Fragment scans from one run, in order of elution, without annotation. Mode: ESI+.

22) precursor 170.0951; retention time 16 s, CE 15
113.956 [100]
137.206 [79]
156.041 [84]
167.072 [100]

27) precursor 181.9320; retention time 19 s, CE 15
105.899 [98]
114.943 [64]
122.843 [100]
124.896 [30]
149.969 [60]

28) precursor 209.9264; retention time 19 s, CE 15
132.905 [95]
133.074 [64]
134.940 [25]
149.906 [75]
150.915 [100]
152.900 [32]
168.916 [27]
170.864 [24]
173.065 [30]
176.897 [32]

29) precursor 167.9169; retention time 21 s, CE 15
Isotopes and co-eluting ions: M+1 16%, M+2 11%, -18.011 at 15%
110.069 [52]
134.941 [93]
138.963 [100]
150.045 [59]

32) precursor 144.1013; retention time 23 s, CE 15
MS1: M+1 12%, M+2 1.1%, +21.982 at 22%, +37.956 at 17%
100.314 [38]
101.491 [100]
102.313 [45]
107.319 [58]
114.632 [38]
116.782 [55]
119.786 [100]
123.165 [52]
140.735 [85]
144.101 [88]

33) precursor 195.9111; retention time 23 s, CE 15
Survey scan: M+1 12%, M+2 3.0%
119.015 [30]
120.954 [76]
132.905 [100]
136.933 [46]
138.064 [30]
138.966 [25]
139.964 [27]
159.139 [86]
164.842 [62]

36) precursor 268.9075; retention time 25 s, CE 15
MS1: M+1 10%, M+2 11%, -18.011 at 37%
128.894 [53]
140.960 [39]
147.910 [42]
151.154 [33]
163.923 [51]
168.916 [53]
193.867 [42]
194.904 [100]
246.849 [49]

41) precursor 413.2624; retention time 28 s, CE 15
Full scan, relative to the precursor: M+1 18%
208.136 [25]
224.792 [28]
275.314 [24]
293.088 [22]
311.835 [72]
327.800 [24]
339.832 [33]
396.792 [32]
404.952 [27]
413.263 [100]

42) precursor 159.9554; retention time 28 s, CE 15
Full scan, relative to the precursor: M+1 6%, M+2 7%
114.959 [100]

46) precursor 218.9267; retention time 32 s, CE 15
116.060 [44]
116.905 [68]
118.920 [56]
130.973 [63]
133.103 [100]
134.943 [90]
136.927 [59]
158.070 [61]
158.961 [48]
167.898 [76]

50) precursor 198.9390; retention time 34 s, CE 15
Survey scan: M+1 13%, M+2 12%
117.944 [43]
126.937 [45]
127.124 [79]
129.053 [85]
140.920 [99]
141.922 [94]
154.044 [43]
182.968 [100]
184.962 [55]
189.229 [64]

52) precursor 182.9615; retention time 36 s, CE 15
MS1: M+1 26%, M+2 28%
100.973 [36]
112.923 [45]
114.955 [23]
124.938 [23]
127.055 [27]
128.067 [34]
144.979 [100]
154.046 [32]

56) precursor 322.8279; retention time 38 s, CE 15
125.071 [24]
164.928 [32]
180.893 [27]
180.898 [94]
180.904 [100]
186.910 [61]
196.867 [32]
196.879 [24]
202.887 [27]
304.829 [47]

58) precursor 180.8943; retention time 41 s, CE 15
100.803 [87]
110.058 [100]
120.242 [70]

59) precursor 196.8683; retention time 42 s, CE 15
110.072 [100]
111.069 [14]
152.012 [27]

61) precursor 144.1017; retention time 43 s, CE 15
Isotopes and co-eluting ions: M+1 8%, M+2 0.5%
102.054 [2]
144.101 [100]

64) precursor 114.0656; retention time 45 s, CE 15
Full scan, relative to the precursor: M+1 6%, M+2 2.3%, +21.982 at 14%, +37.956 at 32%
108.475 [11]
114.065 [100]

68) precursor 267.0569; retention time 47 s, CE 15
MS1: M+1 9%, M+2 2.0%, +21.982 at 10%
108.043 [6]
110.071 [100]
114.052 [6]
119.037 [6]
122.024 [47]
122.070 [7]
136.061 [38]
156.075 [17]
166.097 [6]
267.058 [18]

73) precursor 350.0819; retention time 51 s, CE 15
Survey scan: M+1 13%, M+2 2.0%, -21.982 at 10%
135.916 [5]
174.052 [100]
175.055 [8]
186.016 [3]
199.157 [3]
350.081 [57]

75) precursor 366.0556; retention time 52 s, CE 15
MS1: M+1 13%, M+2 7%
110.070 [39]
121.089 [42]
154.048 [36]
190.015 [40]
201.955 [100]
217.966 [62]
248.099 [38]
306.194 [44]
366.052 [38]
366.061 [36]

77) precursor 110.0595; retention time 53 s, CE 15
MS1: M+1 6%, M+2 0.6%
110.062 [100]

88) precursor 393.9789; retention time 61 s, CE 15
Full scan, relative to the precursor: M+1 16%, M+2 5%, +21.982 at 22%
109.012 [56]
136.072 [59]
149.019 [70]
155.995 [47]
173.960 [67]
186.129 [55]
237.011 [100]
261.812 [45]
277.069 [45]
376.204 [55]

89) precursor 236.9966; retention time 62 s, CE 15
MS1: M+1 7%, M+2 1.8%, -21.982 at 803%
108.079 [27]
123.068 [38]
134.890 [28]
135.009 [27]
144.101 [46]
148.059 [38]
164.057 [38]
165.062 [70]
168.100 [45]
196.097 [100]

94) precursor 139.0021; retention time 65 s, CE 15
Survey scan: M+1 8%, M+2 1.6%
115.658 [100]
126.612 [100]

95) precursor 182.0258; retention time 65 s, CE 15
107.050 [43]
110.054 [13]
119.049 [100]
123.042 [45]
124.047 [15]
124.052 [15]
128.062 [13]
136.075 [73]
137.081 [18]
166.062 [13]

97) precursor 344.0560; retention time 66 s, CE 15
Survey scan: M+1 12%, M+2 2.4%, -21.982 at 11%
108.043 [62]
128.916 [74]
152.031 [83]
181.080 [63]
208.899 [62]
215.015 [100]
233.083 [70]
240.050 [58]
275.820 [61]
344.052 [75]

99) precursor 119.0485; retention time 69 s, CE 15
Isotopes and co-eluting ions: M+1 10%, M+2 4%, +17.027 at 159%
111.265 [100]

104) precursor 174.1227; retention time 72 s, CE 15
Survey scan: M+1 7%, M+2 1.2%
106.980 [14]
118.919 [82]
131.860 [28]
143.083 [19]
169.214 [23]
174.122 [100]

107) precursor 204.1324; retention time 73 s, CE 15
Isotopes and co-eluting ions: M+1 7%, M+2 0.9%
110.072 [59]
119.017 [79]
126.013 [41]
143.062 [62]
148.097 [38]
149.004 [41]
159.135 [43]
166.945 [77]
189.042 [100]
189.102 [49]

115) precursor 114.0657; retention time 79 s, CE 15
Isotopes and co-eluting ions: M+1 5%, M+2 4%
105.527 [79]
108.960 [90]
110.094 [52]
112.469 [100]

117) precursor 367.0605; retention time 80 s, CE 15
122.059 [62]
144.078 [69]
150.055 [100]
163.981 [65]
168.079 [65]
170.060 [74]
178.150 [75]
182.071 [64]
230.080 [62]
247.110 [62]

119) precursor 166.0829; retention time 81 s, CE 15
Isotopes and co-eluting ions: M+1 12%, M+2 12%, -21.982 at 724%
100.077 [84]
108.025 [39]
109.075 [31]
119.050 [53]
124.013 [31]
124.087 [100]
125.050 [35]
151.038 [39]
151.062 [35]
152.010 [37]

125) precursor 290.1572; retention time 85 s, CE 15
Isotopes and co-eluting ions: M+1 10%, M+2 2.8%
111.044 [82]
112.991 [100]
115.007 [78]
157.015 [50]
158.059 [70]
166.088 [44]
170.109 [49]
189.042 [49]
209.000 [40]
250.052 [39]

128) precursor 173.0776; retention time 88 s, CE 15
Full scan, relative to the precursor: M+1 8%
104.051 [100]
115.052 [45]
118.917 [55]
120.080 [47]
125.067 [69]
127.090 [53]
130.066 [74]
131.083 [59]
154.064 [41]
173.078 [40]

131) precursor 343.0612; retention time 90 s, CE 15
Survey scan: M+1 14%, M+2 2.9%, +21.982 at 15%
118.948 [34]
150.971 [32]
152.071 [100]
167.032 [40]
169.009 [35]
236.850 [28]
281.341 [40]
288.146 [40]
334.268 [45]
343.062 [58]

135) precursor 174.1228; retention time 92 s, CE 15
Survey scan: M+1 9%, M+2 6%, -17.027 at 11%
101.141 [21]
103.054 [23]
104.048 [25]
115.056 [13]
118.919 [18]
130.059 [20]
130.065 [100]
132.043 [63]
136.935 [19]
158.060 [14]

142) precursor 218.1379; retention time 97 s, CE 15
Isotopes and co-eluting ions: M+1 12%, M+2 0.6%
104.050 [35]
130.067 [100]
131.067 [48]
132.044 [56]
136.931 [18]
155.001 [26]
156.067 [19]
157.076 [22]
158.060 [51]
175.083 [19]

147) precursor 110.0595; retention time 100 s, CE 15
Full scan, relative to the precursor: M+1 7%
109.050 [36]
110.058 [100]
110.212 [13]

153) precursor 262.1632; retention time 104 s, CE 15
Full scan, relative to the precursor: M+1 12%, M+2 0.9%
109.077 [55]
123.044 [60]
159.959 [71]
160.112 [73]
178.096 [58]
191.998 [63]
219.133 [76]
219.919 [56]
247.189 [55]
262.161 [100]

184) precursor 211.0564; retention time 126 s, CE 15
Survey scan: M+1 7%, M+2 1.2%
106.053 [60]
110.026 [100]
125.963 [53]
130.063 [53]
135.022 [55]
154.053 [60]
156.084 [69]
166.094 [58]
178.071 [55]
193.057 [82]

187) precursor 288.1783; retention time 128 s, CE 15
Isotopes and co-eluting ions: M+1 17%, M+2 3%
121.150 [49]
139.053 [64]
144.102 [100]
149.060 [44]
165.958 [50]
170.069 [40]
176.167 [62]
199.971 [44]
280.046 [45]
288.175 [41]

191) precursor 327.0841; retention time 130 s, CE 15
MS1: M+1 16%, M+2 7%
100.039 [4]
112.075 [11]
121.063 [8]
140.106 [28]
146.060 [6]
162.113 [10]
168.102 [100]
169.105 [4]
182.049 [5]
186.112 [5]

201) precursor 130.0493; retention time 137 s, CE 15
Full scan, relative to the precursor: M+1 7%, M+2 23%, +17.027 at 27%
102.046 [22]
104.048 [100]
105.067 [22]
106.072 [58]
116.048 [21]
117.070 [21]
118.089 [18]
130.048 [51]

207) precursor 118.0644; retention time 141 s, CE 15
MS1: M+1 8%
118.064 [100]

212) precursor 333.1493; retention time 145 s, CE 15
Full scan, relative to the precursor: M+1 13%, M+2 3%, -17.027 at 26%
152.984 [38]
161.090 [34]
168.088 [42]
183.096 [34]
190.981 [34]
205.002 [32]
242.107 [29]
249.977 [32]
275.142 [100]
333.151 [69]

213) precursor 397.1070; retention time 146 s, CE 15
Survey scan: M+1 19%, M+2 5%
114.066 [48]
131.084 [48]
140.001 [51]
157.065 [83]
221.074 [72]
221.113 [55]
223.094 [100]
238.019 [76]
258.090 [49]
323.076 [50]

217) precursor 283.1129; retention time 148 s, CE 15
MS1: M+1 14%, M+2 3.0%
120.081 [14]
121.050 [7]
134.096 [12]
137.085 [9]
165.021 [7]
172.988 [8]
180.003 [7]
208.871 [7]
238.050 [8]
283.112 [100]

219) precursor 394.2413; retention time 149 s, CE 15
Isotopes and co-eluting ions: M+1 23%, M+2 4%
110.069 [38]
136.086 [84]
188.081 [41]
214.058 [35]
220.108 [64]
221.110 [63]
235.152 [100]
259.083 [99]
260.085 [36]
394.238 [26]

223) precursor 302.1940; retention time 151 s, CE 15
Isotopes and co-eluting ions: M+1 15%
100.083 [26]
130.063 [13]
144.103 [46]
145.108 [12]
163.056 [10]
169.064 [13]
203.069 [31]
230.293 [10]
257.177 [12]
302.194 [100]

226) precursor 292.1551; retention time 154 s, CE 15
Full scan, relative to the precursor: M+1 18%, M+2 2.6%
103.053 [77]
123.043 [76]
138.002 [68]
145.075 [89]
167.039 [75]
198.027 [100]
202.123 [70]
212.059 [75]
217.059 [90]
218.060 [70]

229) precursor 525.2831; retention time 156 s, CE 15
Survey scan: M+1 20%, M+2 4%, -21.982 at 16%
102.976 [1]
177.970 [1]
238.744 [1]
312.977 [1]
379.043 [1]
471.720 [1]
487.807 [1]
525.283 [100]

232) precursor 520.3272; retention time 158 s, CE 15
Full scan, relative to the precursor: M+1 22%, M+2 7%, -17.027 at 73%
177.970 [22]
183.073 [10]
199.073 [10]
243.100 [14]
273.994 [16]
281.042 [9]
333.091 [12]
345.150 [100]
346.158 [23]
456.327 [9]

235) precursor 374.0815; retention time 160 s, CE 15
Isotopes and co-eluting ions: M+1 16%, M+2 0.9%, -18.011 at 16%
102.090 [87]
103.053 [65]
123.043 [41]
131.049 [100]
147.080 [21]
149.059 [37]
276.156 [19]
294.162 [31]
294.168 [80]
374.079 [20]

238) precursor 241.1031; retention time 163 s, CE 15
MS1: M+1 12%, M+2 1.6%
112.991 [57]
124.972 [100]
127.989 [69]
159.014 [67]
161.959 [74]
163.088 [67]
180.985 [98]
187.101 [62]
194.060 [71]
198.113 [64]

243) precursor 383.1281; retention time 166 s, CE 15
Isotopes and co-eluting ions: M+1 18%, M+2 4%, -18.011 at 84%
119.085 [30]
129.069 [27]
186.982 [32]
203.069 [25]
207.094 [80]
207.140 [46]
209.108 [47]
209.115 [100]
210.114 [50]
293.131 [25]

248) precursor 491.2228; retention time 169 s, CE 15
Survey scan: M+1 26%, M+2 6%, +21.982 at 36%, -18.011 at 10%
143.083 [83]
165.069 [61]
171.116 [76]
195.115 [58]
205.099 [61]
221.130 [78]
233.132 [58]
235.112 [73]
321.181 [96]
349.177 [100]

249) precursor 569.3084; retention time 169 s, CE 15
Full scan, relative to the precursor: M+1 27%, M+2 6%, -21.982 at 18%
159.977 [16]
198.021 [14]
202.182 [14]
205.054 [11]
217.119 [14]
236.059 [14]
286.113 [11]
322.087 [13]
497.124 [10]
569.309 [100]

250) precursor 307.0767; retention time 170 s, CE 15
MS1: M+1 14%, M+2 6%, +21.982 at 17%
147.010 [29]
147.015 [9]
147.983 [100]
148.017 [17]
163.005 [49]
165.025 [9]
175.038 [8]
181.015 [7]
209.876 [9]
226.966 [30]

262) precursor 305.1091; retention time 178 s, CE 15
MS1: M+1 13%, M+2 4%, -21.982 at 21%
108.044 [58]
129.069 [55]
132.995 [55]
139.976 [55]
151.991 [100]
166.033 [56]
177.051 [56]
180.064 [63]
181.072 [69]
187.003 [69]

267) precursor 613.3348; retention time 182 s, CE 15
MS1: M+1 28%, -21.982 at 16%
152.097 [6]
157.984 [8]
288.076 [7]
294.889 [7]
330.021 [7]
357.160 [7]
400.119 [16]
473.172 [7]
607.747 [13]
613.332 [100]

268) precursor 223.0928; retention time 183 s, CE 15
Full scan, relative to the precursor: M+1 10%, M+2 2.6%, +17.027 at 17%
114.973 [100]
117.058 [78]
131.047 [69]
131.075 [89]
132.905 [89]
135.900 [97]
148.109 [89]
149.037 [75]
150.089 [89]
153.051 [72]

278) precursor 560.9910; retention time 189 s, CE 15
152.104 [65]
175.120 [82]
222.103 [55]
233.093 [59]
259.135 [73]
317.107 [71]
387.277 [65]
449.931 [54]
468.295 [53]
543.325 [100]

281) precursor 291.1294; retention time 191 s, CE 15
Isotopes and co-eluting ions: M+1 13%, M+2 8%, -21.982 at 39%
131.017 [72]
143.059 [100]
143.952 [60]
144.995 [89]
168.997 [72]
171.104 [53]
188.040 [72]
233.010 [77]
267.066 [58]
291.131 [72]

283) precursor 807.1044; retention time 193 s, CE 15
263.219 [51]
405.939 [44]
532.074 [52]
561.018 [44]
759.703 [81]
760.366 [100]
760.704 [70]
761.045 [99]
778.402 [47]
781.077 [74]

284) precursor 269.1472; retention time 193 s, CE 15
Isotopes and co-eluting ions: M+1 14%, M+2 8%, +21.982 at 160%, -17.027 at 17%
119.085 [16]
130.050 [100]
136.106 [15]
143.985 [13]
147.116 [17]
155.089 [13]
156.060 [16]
166.063 [15]
184.097 [15]
240.188 [13]

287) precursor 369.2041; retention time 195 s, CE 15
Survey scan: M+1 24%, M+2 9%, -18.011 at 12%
109.064 [41]
147.079 [41]
172.963 [38]
195.097 [38]
227.949 [47]
241.005 [48]
245.041 [100]
312.103 [41]
330.097 [41]
369.207 [54]

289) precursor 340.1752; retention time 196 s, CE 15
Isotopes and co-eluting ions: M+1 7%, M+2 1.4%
122.033 [77]
141.018 [96]
142.135 [89]
149.039 [91]
170.962 [91]
207.034 [81]
217.998 [89]
231.739 [100]
252.718 [77]
270.115 [88]

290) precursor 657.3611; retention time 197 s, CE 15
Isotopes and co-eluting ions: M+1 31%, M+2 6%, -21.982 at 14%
289.073 [2]
334.006 [1]
401.007 [2]
455.071 [2]
502.373 [2]
507.191 [1]
589.594 [1]
592.686 [2]
650.380 [2]
657.360 [100]

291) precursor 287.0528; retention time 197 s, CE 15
115.054 [42]
131.085 [54]
162.024 [100]
191.860 [42]
198.019 [86]
200.110 [54]
202.074 [51]
248.787 [54]
264.981 [56]
276.159 [53]

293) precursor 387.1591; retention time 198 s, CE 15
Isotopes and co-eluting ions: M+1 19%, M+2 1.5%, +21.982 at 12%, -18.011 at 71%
120.052 [50]
121.064 [58]
149.025 [100]
182.184 [71]
192.017 [89]
211.127 [95]
245.073 [56]
308.996 [56]
375.081 [58]
387.156 [57]

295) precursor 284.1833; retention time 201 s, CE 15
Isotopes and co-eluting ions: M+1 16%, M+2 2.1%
139.936 [26]
144.101 [100]
145.103 [25]
156.015 [25]
166.912 [40]
171.942 [32]
177.058 [23]
197.129 [29]
215.123 [26]
245.119 [24]

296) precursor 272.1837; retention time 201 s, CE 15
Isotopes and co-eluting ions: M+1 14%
104.051 [80]
129.088 [62]
143.031 [80]
145.063 [73]
181.048 [75]
215.109 [82]
217.034 [100]
225.112 [69]
255.071 [65]
263.801 [71]

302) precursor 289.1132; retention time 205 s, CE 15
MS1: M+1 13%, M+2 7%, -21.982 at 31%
115.054 [71]
130.066 [29]
131.049 [28]
143.049 [16]
160.052 [46]
171.043 [26]
175.073 [44]
203.068 [100]
204.072 [23]
204.099 [19]

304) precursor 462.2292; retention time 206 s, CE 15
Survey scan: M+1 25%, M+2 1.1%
113.026 [11]
187.989 [7]
206.872 [7]
209.822 [8]
227.128 [14]
267.074 [7]
286.198 [100]
287.201 [9]
289.142 [9]
299.073 [7]

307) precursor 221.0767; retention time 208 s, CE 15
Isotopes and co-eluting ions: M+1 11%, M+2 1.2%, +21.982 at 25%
114.957 [95]
117.073 [83]
133.967 [90]
140.012 [83]
141.898 [88]
172.015 [85]
177.164 [85]
180.031 [83]
203.214 [100]
205.244 [88]

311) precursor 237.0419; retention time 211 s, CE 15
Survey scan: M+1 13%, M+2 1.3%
111.046 [66]
117.068 [57]
120.950 [68]
133.910 [100]
149.905 [100]
150.912 [68]
177.902 [60]
181.053 [100]
194.950 [55]
222.159 [72]

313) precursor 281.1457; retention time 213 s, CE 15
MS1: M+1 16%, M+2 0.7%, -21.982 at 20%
138.964 [53]
146.961 [54]
151.048 [72]
169.984 [95]
173.039 [97]
194.965 [60]
197.089 [56]
223.892 [48]
261.220 [88]
281.146 [100]

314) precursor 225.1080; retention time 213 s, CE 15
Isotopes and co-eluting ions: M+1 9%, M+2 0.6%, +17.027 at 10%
105.069 [87]
107.995 [66]
132.904 [100]
134.094 [74]
138.079 [39]
142.905 [82]
153.911 [55]
167.920 [39]
198.217 [39]

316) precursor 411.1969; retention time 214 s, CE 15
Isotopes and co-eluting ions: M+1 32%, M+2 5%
120.080 [67]
161.046 [100]
176.108 [84]
182.061 [57]
213.029 [40]
214.165 [42]
235.162 [52]
235.167 [39]
239.167 [46]
267.132 [47]

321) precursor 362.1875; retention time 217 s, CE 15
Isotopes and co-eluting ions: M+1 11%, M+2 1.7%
111.026 [29]
117.071 [35]
122.024 [29]
151.981 [32]
165.031 [25]
225.075 [28]
232.838 [38]
233.111 [24]
244.096 [100]
263.123 [28]

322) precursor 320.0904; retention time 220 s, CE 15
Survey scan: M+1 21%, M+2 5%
151.123 [88]
172.865 [80]
182.873 [71]
186.932 [90]
189.060 [76]
195.045 [63]
211.068 [88]
244.068 [100]
255.042 [98]
295.868 [63]

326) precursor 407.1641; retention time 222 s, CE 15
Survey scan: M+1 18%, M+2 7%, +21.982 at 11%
157.050 [46]
198.085 [37]
229.860 [46]
231.135 [100]
235.094 [60]
235.169 [50]
251.023 [36]
274.988 [38]
286.914 [48]
337.007 [36]

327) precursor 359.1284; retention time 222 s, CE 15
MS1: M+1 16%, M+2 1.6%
145.103 [33]
157.099 [29]
159.116 [100]
167.059 [23]
193.017 [24]
197.087 [30]
201.023 [32]
238.967 [24]
302.780 [28]
348.281 [35]

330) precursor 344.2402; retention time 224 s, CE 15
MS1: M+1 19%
123.117 [42]
139.111 [40]
144.045 [52]
155.969 [42]
165.124 [45]
213.094 [39]
292.319 [37]
309.996 [41]
335.828 [54]
344.236 [100]

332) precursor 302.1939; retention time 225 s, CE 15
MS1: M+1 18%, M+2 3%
118.000 [48]
124.001 [30]
132.902 [29]
135.117 [30]
141.092 [46]
155.015 [28]
185.022 [48]
209.876 [30]
223.943 [33]
302.191 [100]

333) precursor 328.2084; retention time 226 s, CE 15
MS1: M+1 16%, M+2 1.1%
121.065 [32]
124.083 [31]
131.049 [51]
159.946 [29]
172.004 [29]
179.074 [40]
194.970 [33]
209.875 [100]
222.054 [26]
227.884 [50]

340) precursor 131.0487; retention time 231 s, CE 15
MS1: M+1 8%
103.055 [100]

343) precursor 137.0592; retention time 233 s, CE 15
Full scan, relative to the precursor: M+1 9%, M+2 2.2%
112.134 [60]
121.434 [100]
135.429 [80]

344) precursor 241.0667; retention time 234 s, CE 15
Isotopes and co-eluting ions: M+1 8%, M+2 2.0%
116.046 [11]
117.072 [10]
130.064 [10]
145.074 [25]
157.063 [31]
170.072 [41]
172.085 [100]
198.060 [20]
198.066 [63]
225.079 [9]

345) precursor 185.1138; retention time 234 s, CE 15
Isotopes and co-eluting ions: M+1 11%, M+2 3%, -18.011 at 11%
102.923 [52]
105.974 [66]
129.068 [24]
139.053 [23]
139.172 [32]
142.080 [100]
143.082 [37]
152.060 [24]
156.079 [47]

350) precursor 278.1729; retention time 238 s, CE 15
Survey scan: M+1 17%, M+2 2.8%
134.095 [34]
147.112 [23]
151.901 [31]
173.049 [46]
195.908 [44]
201.043 [92]
201.047 [74]
224.104 [26]
232.143 [100]
275.076 [29]

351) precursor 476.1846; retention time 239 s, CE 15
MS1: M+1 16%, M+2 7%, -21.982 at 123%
203.069 [10]
215.070 [10]
262.015 [15]
287.121 [10]
300.155 [100]
300.162 [24]
301.103 [12]
301.153 [23]
301.163 [12]
402.463 [12]

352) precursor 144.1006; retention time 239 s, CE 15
127.053 [37]
128.061 [69]
129.066 [22]
144.100 [100]

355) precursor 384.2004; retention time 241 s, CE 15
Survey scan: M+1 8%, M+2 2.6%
113.072 [67]
126.892 [71]
193.987 [51]
201.789 [77]
232.991 [51]
275.874 [100]
297.197 [51]
305.794 [61]
319.870 [77]
359.191 [54]

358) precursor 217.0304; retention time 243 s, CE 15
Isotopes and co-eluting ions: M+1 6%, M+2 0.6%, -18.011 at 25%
128.062 [66]
134.099 [60]
136.930 [72]
141.070 [64]
143.085 [60]
154.944 [79]
160.990 [57]
173.027 [77]
173.094 [100]
180.070 [62]

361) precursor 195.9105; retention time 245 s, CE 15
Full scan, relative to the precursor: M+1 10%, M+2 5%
113.961 [94]
114.972 [100]
119.017 [30]
121.065 [38]
126.047 [45]
128.066 [68]
140.002 [42]
149.116 [60]
151.041 [40]
169.958 [36]

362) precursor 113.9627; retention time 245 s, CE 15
113.077 [100]
114.037 [50]

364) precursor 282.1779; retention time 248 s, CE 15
109.980 [33]
113.977 [39]
126.982 [33]
127.992 [100]
134.100 [33]
146.990 [27]
168.996 [27]
174.985 [28]
210.126 [67]
268.101 [31]

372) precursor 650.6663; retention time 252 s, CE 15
219.942 [79]
257.766 [73]
378.005 [97]
470.396 [83]
493.212 [78]
517.620 [100]
531.999 [94]
554.276 [73]
565.440 [91]
581.776 [73]

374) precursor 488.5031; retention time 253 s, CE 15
126.969 [70]
129.971 [100]
136.959 [53]
178.046 [62]
185.060 [57]
267.116 [60]
337.344 [77]
374.952 [77]
408.155 [70]
443.898 [62]

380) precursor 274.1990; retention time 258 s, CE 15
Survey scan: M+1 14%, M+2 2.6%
130.063 [100]
131.062 [50]
132.904 [53]
146.105 [60]
149.907 [81]
154.132 [56]
175.044 [66]
231.070 [81]
256.234 [84]
270.182 [61]

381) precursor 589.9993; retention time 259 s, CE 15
198.085 [63]
214.158 [58]
219.990 [93]
365.133 [69]
373.174 [54]
382.231 [100]
414.836 [51]
471.318 [75]
493.258 [66]
526.289 [67]

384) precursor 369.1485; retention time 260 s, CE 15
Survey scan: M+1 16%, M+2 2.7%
128.003 [11]
136.991 [9]
181.009 [7]
193.120 [84]
194.120 [16]
199.018 [14]
224.023 [7]
265.119 [7]
280.084 [7]
369.148 [100]

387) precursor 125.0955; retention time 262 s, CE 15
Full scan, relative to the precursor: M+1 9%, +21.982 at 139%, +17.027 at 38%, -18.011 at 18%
108.300 [100]

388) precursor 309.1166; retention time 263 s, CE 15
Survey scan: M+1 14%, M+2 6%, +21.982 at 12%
105.070 [68]
107.085 [100]
119.085 [51]
131.085 [36]
145.100 [34]
159.115 [28]
163.110 [29]
236.139 [33]
247.132 [34]
293.136 [28]

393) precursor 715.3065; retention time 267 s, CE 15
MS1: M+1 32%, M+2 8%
194.125 [14]
236.028 [13]
238.976 [14]
283.107 [18]
369.150 [100]
370.149 [15]
427.125 [12]
427.918 [13]
445.139 [13]
549.254 [12]

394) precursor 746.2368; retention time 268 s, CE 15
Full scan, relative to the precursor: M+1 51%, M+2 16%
265.140 [95]
275.999 [42]
350.115 [58]
420.115 [40]
420.262 [100]
446.525 [56]
514.048 [42]
534.190 [51]
638.328 [45]
656.914 [67]

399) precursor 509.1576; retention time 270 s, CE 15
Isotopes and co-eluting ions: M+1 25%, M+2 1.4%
145.095 [13]
191.154 [11]
227.035 [9]
306.024 [9]
306.959 [10]
333.126 [100]
333.137 [17]
455.692 [9]
475.097 [9]
509.160 [13]

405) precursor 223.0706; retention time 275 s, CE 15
105.070 [55]
122.093 [62]
131.049 [70]
131.899 [48]
135.903 [52]
140.960 [60]
149.907 [60]
161.070 [100]
178.055 [49]
190.949 [73]

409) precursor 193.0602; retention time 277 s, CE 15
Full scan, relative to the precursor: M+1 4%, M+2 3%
107.052 [44]
114.033 [42]
126.064 [51]
136.051 [80]
139.041 [100]
151.076 [53]
152.902 [71]
155.015 [56]
166.071 [80]
166.197 [37]

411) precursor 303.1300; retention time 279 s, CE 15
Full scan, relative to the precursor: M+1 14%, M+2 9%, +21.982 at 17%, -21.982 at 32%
115.051 [64]
138.089 [100]
146.061 [75]
146.071 [75]
159.068 [69]
180.100 [78]
188.105 [79]
229.134 [66]
258.113 [85]
285.124 [72]

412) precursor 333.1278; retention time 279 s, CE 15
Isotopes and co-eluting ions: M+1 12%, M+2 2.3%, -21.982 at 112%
102.967 [87]
121.062 [92]
129.073 [87]
141.019 [72]
196.108 [67]
207.067 [100]
210.069 [87]
216.134 [82]
247.092 [82]
258.099 [72]

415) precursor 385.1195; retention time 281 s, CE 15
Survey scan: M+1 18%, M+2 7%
127.884 [38]
160.869 [41]
212.872 [64]
232.875 [41]
247.048 [41]
270.892 [42]
276.014 [72]
289.836 [38]
311.836 [38]
322.188 [100]

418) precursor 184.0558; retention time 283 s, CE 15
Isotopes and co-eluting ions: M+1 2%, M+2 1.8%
116.043 [57]
117.030 [57]
128.048 [70]
141.070 [100]
143.962 [56]
144.044 [53]
155.050 [84]
164.907 [65]
167.824 [70]
168.094 [84]

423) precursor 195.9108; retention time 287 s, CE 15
111.960 [62]
115.961 [44]
118.917 [49]
120.955 [41]
133.099 [44]
134.844 [50]
135.114 [59]
139.071 [50]
167.068 [47]
172.075 [100]

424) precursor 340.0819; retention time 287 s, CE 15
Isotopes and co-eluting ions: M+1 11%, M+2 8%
115.053 [42]
137.077 [34]
137.083 [54]
144.083 [50]
149.004 [32]
160.055 [38]
189.054 [100]
199.975 [30]
239.088 [33]
265.034 [30]

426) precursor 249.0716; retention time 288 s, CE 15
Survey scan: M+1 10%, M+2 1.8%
132.902 [19]
148.923 [20]
149.905 [100]
150.913 [17]
167.914 [18]
185.084 [14]
189.946 [12]
203.997 [13]
204.108 [13]
208.939 [14]

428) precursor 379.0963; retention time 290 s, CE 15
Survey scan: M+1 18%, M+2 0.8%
112.050 [67]
118.075 [63]
207.038 [78]
216.066 [55]
223.897 [78]
233.831 [94]
243.171 [63]
250.280 [75]
265.062 [67]
268.099 [100]

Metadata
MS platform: Waters SYNAPT G2-S
